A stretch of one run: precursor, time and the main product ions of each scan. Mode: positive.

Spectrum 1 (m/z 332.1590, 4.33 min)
105.0363:275 125.0632:63 149.0634:999 150.0670:90 209.1221:128

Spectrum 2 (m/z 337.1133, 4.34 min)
335.1915:999 337.1122:241

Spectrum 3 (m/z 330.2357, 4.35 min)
105.0368:285 125.0632:72 149.0635:999 150.0667:47 209.1229:212

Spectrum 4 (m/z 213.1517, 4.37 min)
77.0412:55 95.0530:136 105.0365:999 106.0402:164 149.0632:453 150.0665:56

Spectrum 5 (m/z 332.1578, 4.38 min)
105.0363:205 149.0635:999 150.0665:71 209.1233:54

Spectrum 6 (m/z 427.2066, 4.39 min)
99.0480:89 123.0844:68 125.0997:85 139.0789:55 141.0922:54 145.1049:51 149.1005:55 151.0822:52 153.0925:49 163.1143:66 205.1233:51 209.0808:59 209.1256:55 223.1440:52 233.0779:102 245.1446:51 273.1066:96 291.1202:103 309.1228:53 424.2503:63 425.2233:547 427.2058:999

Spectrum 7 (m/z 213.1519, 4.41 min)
77.0429:56 95.0524:115 105.0372:999 106.0405:90 149.0635:494

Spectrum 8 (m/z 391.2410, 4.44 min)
83.0886:708 97.1047:636 105.0374:208 107.0894:336 111.0841:750 125.0995:999 129.0947:216 139.0795:282 157.0906:709 171.1070:219 175.1009:413 189.1168:902 203.1329:469 213.1183:592 215.0275:331 217.1490:586 227.1335:481 231.1297:735 245.1448:687 355.2204:439 373.2299:704 389.2021:327

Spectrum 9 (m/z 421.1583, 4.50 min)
97.1030:19 105.0377:39 125.1001:24 133.1064:26 149.0657:21 149.1358:40 155.1119:20 159.1220:27 165.0946:20 179.0050:20 180.9930:59 197.0159:31 215.0269:58 229.0726:26 229.1472:39 247.0915:20 269.1799:42 305.1065:23 313.1089:20 333.1021:20 419.2537:133 421.1594:999

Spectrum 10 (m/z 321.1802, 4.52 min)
105.0368:97 123.0839:42 145.1042:57 149.0152:55 160.9946:85 177.0909:47 179.0061:439 191.0656:42 193.0232:46 197.0176:750 211.0352:57 215.0280:999 216.0345:53 219.1802:124 220.1830:52 295.0879:70 313.1056:121

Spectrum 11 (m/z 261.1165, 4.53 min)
95.0521:31 105.0371:175 106.0394:70 112.9935:29 133.0208:26 151.0300:33 160.9941:62 179.0058:140 180.0063:30 182.9973:31 193.0231:21 197.0168:308 198.0206:115 201.0067:26 211.0367:33 215.0281:431 216.0303:132 217.0293:42 219.0217:78 229.0441:22 233.0395:54 261.1165:999

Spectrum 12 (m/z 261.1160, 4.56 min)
95.0500:18 105.0384:166 106.0395:43 107.0436:17 107.0895:19 133.0233:23 149.0154:17 160.9931:94 161.9999:26 179.0047:122 180.0102:63 182.9955:27 197.0165:219 198.0191:49 201.0106:26 215.0266:400 216.0300:132 219.0217:34 229.0440:26 233.0410:24 234.0406:32 261.1161:999

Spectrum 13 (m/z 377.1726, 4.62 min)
105.0368:205 145.0733:85 160.9949:88 179.0060:225 191.0638:87 197.0169:390 197.0887:227 206.0932:129 209.0733:112 215.0282:602 216.0324:54 258.1082:999 259.1107:54 277.0820:88 295.0931:529 296.0969:60 313.1039:258

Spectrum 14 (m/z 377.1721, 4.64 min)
105.0373:297 145.0740:79 160.9940:105 173.0530:44 179.0059:275 191.0636:114 197.0172:449 197.0884:245 206.0923:152 209.0729:101 215.0276:706 216.0321:47 233.0379:48 255.0600:45 258.1080:999 259.1109:56 277.0829:80 295.0924:532 296.0944:70 313.1039:323 314.1068:42

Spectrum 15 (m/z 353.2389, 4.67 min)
105.0364:31 105.0723:22 137.0961:34 145.1033:24 147.0830:27 153.0946:31 165.0938:23 177.1275:22 191.1111:24 195.1036:26 231.0975:25 235.1370:30 247.0929:53 251.1009:25 269.1083:54 270.1175:25 273.1057:28 287.1247:86 334.1918:24 351.1928:114 351.2210:201 353.2383:999

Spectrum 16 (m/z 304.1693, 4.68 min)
83.0891:91 105.0360:338 160.9949:197 179.0072:336 189.0458:108 191.0627:93 197.0170:546 209.0743:196 213.0826:148 215.0275:999 216.0295:92 217.0782:117 229.0783:152 231.0953:138 247.0917:202 251.1017:157 269.1133:466 270.1187:81 271.1273:153 287.1240:777 288.1292:88 295.0936:158

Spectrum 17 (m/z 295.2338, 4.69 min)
79.0574:340 81.0732:436 91.0570:311 93.0730:445 95.0877:458 97.1035:353 105.0736:381 107.0884:452 109.0670:226 109.1038:340 119.0884:330 121.1042:308 125.0993:337 131.0899:213 133.1049:277 135.1194:239 147.1205:331 151.1147:999 153.1302:212 163.1157:329 165.1314:346 277.2237:418

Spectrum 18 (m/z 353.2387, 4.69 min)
95.0526:32 107.0845:26 109.1046:36 123.0830:26 125.0988:26 131.0878:36 147.1214:40 163.1169:30 229.0836:52 231.0977:40 241.1203:26 247.0930:65 261.1042:27 269.1115:86 270.1150:31 287.1225:94 288.1271:45 333.1818:30 334.1859:30 351.1967:199 351.2216:288 353.2378:999

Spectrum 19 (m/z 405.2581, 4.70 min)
79.0566:51 83.0886:108 97.1041:493 107.0884:273 109.1045:58 125.0991:999 126.1032:105 135.0832:68 143.1102:120 149.0629:78 153.0947:182 171.1050:436 189.1163:780 190.1214:58 217.1475:521 218.1513:60 227.1330:566 245.1436:642 246.1472:76 369.2350:175 387.2458:426 388.2498:58

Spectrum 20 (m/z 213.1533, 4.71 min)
81.0731:132 91.0567:59 93.0731:61 95.0513:84 105.0365:999 106.0407:63 107.0871:66 131.0876:43 133.1055:68 149.0629:456 150.0654:47

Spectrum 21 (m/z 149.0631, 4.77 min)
77.0416:373 78.0440:48 95.0511:367 105.0389:999 106.0398:106 149.0620:163

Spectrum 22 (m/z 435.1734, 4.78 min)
105.0359:10 117.0718:12 129.0738:10 131.0886:18 133.1044:27 142.0803:12 147.0819:14 149.0618:10 157.1037:14 175.1155:105 176.1196:13 227.1337:13 235.1392:148 236.1413:21 245.1457:12 317.1418:33 377.1666:95 378.1674:14 433.1572:11 433.2335:28 433.2654:34 435.1730:999

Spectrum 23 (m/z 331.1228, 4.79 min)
105.0367:311 149.0632:999 150.0673:99 331.1222:104

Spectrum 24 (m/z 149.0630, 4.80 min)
77.0426:195 95.0520:199 105.0375:999 106.0395:80 149.0629:219

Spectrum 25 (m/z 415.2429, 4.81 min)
79.0577:65 81.0741:44 83.0882:154 93.0723:47 97.1043:481 105.0361:62 107.0868:117 108.0905:48 125.0990:999 126.1014:106 135.0823:79 143.1107:60 149.0625:143 153.0965:82 171.1052:358 175.1164:65 189.1165:410 215.0295:60 227.1330:350 261.1146:112 397.2292:55 415.2443:292

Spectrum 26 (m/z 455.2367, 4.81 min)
95.0499:11 97.1043:11 105.0376:17 107.0862:18 109.0684:12 125.0996:26 163.0782:12 171.1043:24 189.1165:60 211.0975:163 212.1001:18 227.1312:17 245.0748:17 245.1456:80 246.1472:14 267.1262:194 268.1312:23 301.0983:14 383.1778:14 452.2826:21 453.2815:31 455.2365:999

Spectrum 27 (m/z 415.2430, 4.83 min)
83.0885:115 95.0834:72 97.1035:414 105.0731:75 107.0884:129 123.0838:93 125.0987:999 133.1049:71 135.0868:78 143.1074:88 149.0627:165 153.0927:136 171.1061:152 189.1164:445 193.1315:66 209.1244:75 215.0269:66 227.1337:256 235.1355:81 261.1145:257 263.0847:72 415.2406:284

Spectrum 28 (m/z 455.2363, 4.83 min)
105.0346:36 125.0987:37 135.0814:22 149.0596:37 151.1152:28 163.0797:27 171.1047:41 189.1164:56 211.0983:195 215.0245:33 227.1333:25 245.1203:24 245.1450:66 261.1158:23 267.1261:146 268.1298:30 452.2510:43 453.1877:24 453.2302:42 453.2586:47 453.2882:68 455.2368:999

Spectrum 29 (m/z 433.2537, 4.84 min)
83.0888:50 97.1045:273 107.0871:114 125.0986:633 126.1023:65 135.0833:66 149.0630:44 153.0928:102 171.1043:331 175.1136:81 189.1167:554 215.0282:46 227.1322:999 228.1342:98 245.1436:799 246.1475:75 397.2314:98 415.2433:156 431.2412:72 431.3076:87

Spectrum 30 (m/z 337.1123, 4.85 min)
81.0740:39 95.0863:44 105.0460:43 123.0816:37 125.0997:51 135.0828:45 147.0851:80 149.0626:117 150.0694:37 151.1173:37 157.0736:38 159.1197:49 197.0168:70 215.0271:112 245.0762:96 318.2467:120 335.1874:139 335.2238:134 337.1115:999

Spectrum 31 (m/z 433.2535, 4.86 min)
83.0888:58 97.1037:207 107.0883:84 125.0986:555 126.1015:41 135.0833:49 143.1100:50 153.0936:84 171.1049:282 189.1157:422 190.1190:47 227.1324:999 228.1357:131 245.1432:553 246.1477:64 397.2321:127 415.2431:204

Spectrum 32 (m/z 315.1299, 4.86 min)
105.0362:325 149.0628:999 150.0654:102 209.0638:164

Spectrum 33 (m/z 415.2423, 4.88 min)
79.0550:69 81.0734:85 83.0885:167 97.1042:853 105.0375:45 107.0888:293 123.0835:58 125.0987:999 126.1017:106 135.0840:175 143.1092:66 147.1228:52 149.0622:48 153.0934:168 171.1049:487 189.1156:526 227.1322:526 228.1367:130 261.1137:78 415.2430:357

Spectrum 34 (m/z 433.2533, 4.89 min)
83.0890:67 97.1038:240 107.0874:74 125.0990:569 126.1034:48 135.0828:72 153.0945:56 171.1050:278 189.1161:470 190.1204:55 227.1323:999 228.1354:131 245.1429:578 246.1472:76 397.2313:132 415.2427:193

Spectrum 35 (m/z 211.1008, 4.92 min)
77.0428:65 81.0724:53 95.0515:85 105.0363:999 106.0389:108 149.0624:487

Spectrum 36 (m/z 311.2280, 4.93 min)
81.0731:86 83.0893:73 91.0578:91 93.0736:85 95.0506:76 97.0669:77 97.1035:69 105.0361:520 105.0726:81 107.0875:132 109.1048:72 111.0471:94 119.0884:75 121.1032:86 125.0990:118 139.1129:81 149.0624:999 149.1338:63 151.1149:73 163.1136:96 165.0926:66 293.2163:89

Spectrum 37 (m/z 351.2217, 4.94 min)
105.0347:44 121.1040:54 125.0628:38 165.1288:41 215.0257:67 229.0765:42 247.0873:32 285.1081:35 305.2346:30 349.2003:124 351.2213:999

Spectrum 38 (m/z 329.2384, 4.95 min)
93.0722:60 95.0533:70 95.0872:56 97.1035:74 105.0360:280 105.0717:80 107.0876:57 109.1040:127 121.1036:67 125.0989:56 133.1031:63 139.1143:144 147.1188:64 149.0622:999 155.1091:92 157.1245:160 163.1152:56 173.1197:63 193.1256:91 211.1372:82 275.2071:74 293.2163:192

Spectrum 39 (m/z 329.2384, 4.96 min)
81.0728:57 93.0729:52 95.0876:53 97.1035:54 105.0357:358 105.0730:59 107.0884:55 109.1028:150 119.0869:61 121.1038:106 123.0825:57 125.0983:64 133.1035:60 139.1142:103 149.0626:999 149.0996:66 151.1150:62 157.1235:68 193.1265:113 211.1366:135 275.2089:57 293.2190:165

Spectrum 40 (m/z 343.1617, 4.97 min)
105.0360:999 106.0406:79 109.1032:41 119.0877:61 135.0464:68 149.0629:175 163.0783:890 164.0822:69 179.0743:100 193.1242:55 285.1055:56

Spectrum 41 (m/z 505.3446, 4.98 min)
125.0973:72 135.0831:35 135.1172:31 139.1170:32 147.0828:31 163.1147:45 181.1266:54 191.1117:31 227.1328:154 233.0815:86 245.1454:60 249.1497:37 261.1172:63 265.1489:44 267.1615:66 283.1588:44 285.1034:61 297.1424:37 453.2632:33 471.2669:54 503.3097:131 505.3481:999

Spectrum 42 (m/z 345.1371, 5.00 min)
93.0744:61 95.0516:61 95.0909:80 105.0362:999 106.0385:117 109.1033:131 119.0877:84 121.1030:53 125.0988:50 135.0463:191 141.0955:59 149.0633:192 155.1099:91 163.0781:936 164.0843:72 173.1222:51 179.0739:133 193.1242:82 211.1368:148 285.1057:64 293.2162:88 345.1374:119

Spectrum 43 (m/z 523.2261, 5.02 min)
117.0728:206 131.0866:82 143.0875:153 149.0628:100 157.1050:134 161.0957:90 201.1310:310 223.1117:94 261.1097:104 261.1531:126 283.1380:150 331.0641:86 343.1649:204 403.1817:326 404.1911:132 463.2032:835 464.2078:355 520.3130:234 521.2834:336 521.3188:564 521.3495:501 523.2264:999

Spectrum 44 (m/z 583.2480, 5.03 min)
117.0724:49 131.0897:35 143.0880:169 159.1198:78 201.1297:277 202.1340:86 261.1525:63 267.1603:105 283.1372:72 337.1093:43 343.1593:121 344.1630:43 387.2125:39 403.1832:170 463.2034:392 464.2061:93 523.2266:625 524.2303:203 525.2407:55 580.3653:100 581.3792:155 583.2485:999

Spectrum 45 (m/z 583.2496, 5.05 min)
95.0533:67 121.0673:46 143.0883:185 144.0909:50 159.1172:51 201.1309:362 261.1565:65 267.1601:95 283.1340:89 337.1158:63 343.1581:134 387.2150:49 403.1839:244 404.1797:72 463.2031:578 464.2076:150 523.2254:816 524.2292:190 525.2349:65 580.3628:112 581.3749:167 583.2482:999

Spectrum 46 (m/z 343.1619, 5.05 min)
105.0356:999 106.0408:58 125.0978:44 133.1021:47 149.0620:121 163.0778:669 164.0807:75 247.0936:50

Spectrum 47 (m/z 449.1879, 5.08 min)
123.0830:27 125.0989:40 133.1042:38 139.1140:27 149.0629:28 149.1003:30 191.1097:29 215.0279:35 227.1320:40 229.0734:35 233.0812:29 241.1488:34 245.1418:64 259.1598:61 261.1117:30 271.2078:34 333.1031:218 334.1060:48 351.2226:27 447.2476:95 447.2855:64 449.1880:999

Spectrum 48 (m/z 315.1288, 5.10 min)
105.0358:361 149.0624:999 150.0658:102

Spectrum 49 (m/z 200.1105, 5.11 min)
106.0678:138 107.0767:106 108.0478:114 109.0547:999 110.0559:104 155.0868:93 185.0869:135 198.0957:46 200.1094:218

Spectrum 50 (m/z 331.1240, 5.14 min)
105.0360:244 121.0306:633 122.0343:45 149.0625:999 150.0657:103 165.0576:759 166.0614:49

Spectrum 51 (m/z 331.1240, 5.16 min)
105.0357:252 121.0306:475 149.0622:999 150.0653:89 165.0576:480 166.0606:63

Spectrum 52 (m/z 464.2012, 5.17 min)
95.0901:44 105.0354:134 125.0981:67 135.1156:44 137.0992:56 149.0269:286 149.0627:999 150.0638:85 157.1046:49 163.0763:45 193.0930:58 215.0237:43 227.1335:58 233.0816:45 249.1176:81 261.1093:69 305.1443:48 305.1805:46 393.1013:67 461.2232:99 461.2621:114 462.2655:54

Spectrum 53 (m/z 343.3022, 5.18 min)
105.0354:145 163.0780:138 183.1763:68 240.2363:999 241.2390:164

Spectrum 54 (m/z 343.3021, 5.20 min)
105.0363:151 163.0781:135 183.1772:50 240.2363:999 241.2397:135

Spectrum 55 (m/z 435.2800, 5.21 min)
97.1030:25 105.0731:28 107.0894:19 125.0983:73 133.1026:25 149.0676:21 153.0963:28 171.1241:18 215.0258:47 227.0708:18 227.1324:57 229.1473:24 245.0764:26 245.1423:38 249.1517:18 261.1045:18 335.1820:22 415.2789:19 417.2681:33 432.2579:29 433.2632:185 435.2808:999

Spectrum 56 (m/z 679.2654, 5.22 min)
335.2247:47 337.1120:494 338.1161:87 349.2047:88 351.1884:48 351.2200:120 353.1062:875 353.2342:48 354.1108:81 365.1429:999 365.2024:43 366.1462:301 367.1252:47 367.1606:46 387.2144:45 677.4120:62

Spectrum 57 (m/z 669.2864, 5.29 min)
143.0884:29 169.1035:94 227.1473:243 228.1494:49 287.1695:66 309.1508:31 337.1098:102 353.1049:55 353.2013:44 369.1768:68 370.1776:26 409.1681:39 429.1956:103 489.2184:157 490.2218:41 549.2397:275 550.2479:90 609.2636:524 610.2662:198 611.2659:48 667.3622:28 669.2863:999

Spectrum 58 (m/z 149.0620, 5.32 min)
77.0412:233 78.0426:45 95.0510:371 96.0539:43 105.0367:999 106.0388:59 149.0632:200

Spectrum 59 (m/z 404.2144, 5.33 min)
83.0507:52 93.0716:197 105.0718:999 106.0753:66 111.0451:96 119.0516:63 121.0668:808 122.0711:61 129.0572:87 147.0684:41

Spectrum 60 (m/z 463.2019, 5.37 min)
107.0879:16 125.0970:30 135.1181:25 141.0920:15 149.0620:19 189.1177:20 217.1450:26 227.1302:47 233.0814:64 243.0884:74 245.1415:20 255.1612:46 261.1117:22 273.1742:27 305.1426:17 341.1639:17 347.1162:167 348.1197:40 443.2747:29 461.2621:39 461.3399:14 463.2024:999

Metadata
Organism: Homo sapiens
MS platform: maXis
Preparation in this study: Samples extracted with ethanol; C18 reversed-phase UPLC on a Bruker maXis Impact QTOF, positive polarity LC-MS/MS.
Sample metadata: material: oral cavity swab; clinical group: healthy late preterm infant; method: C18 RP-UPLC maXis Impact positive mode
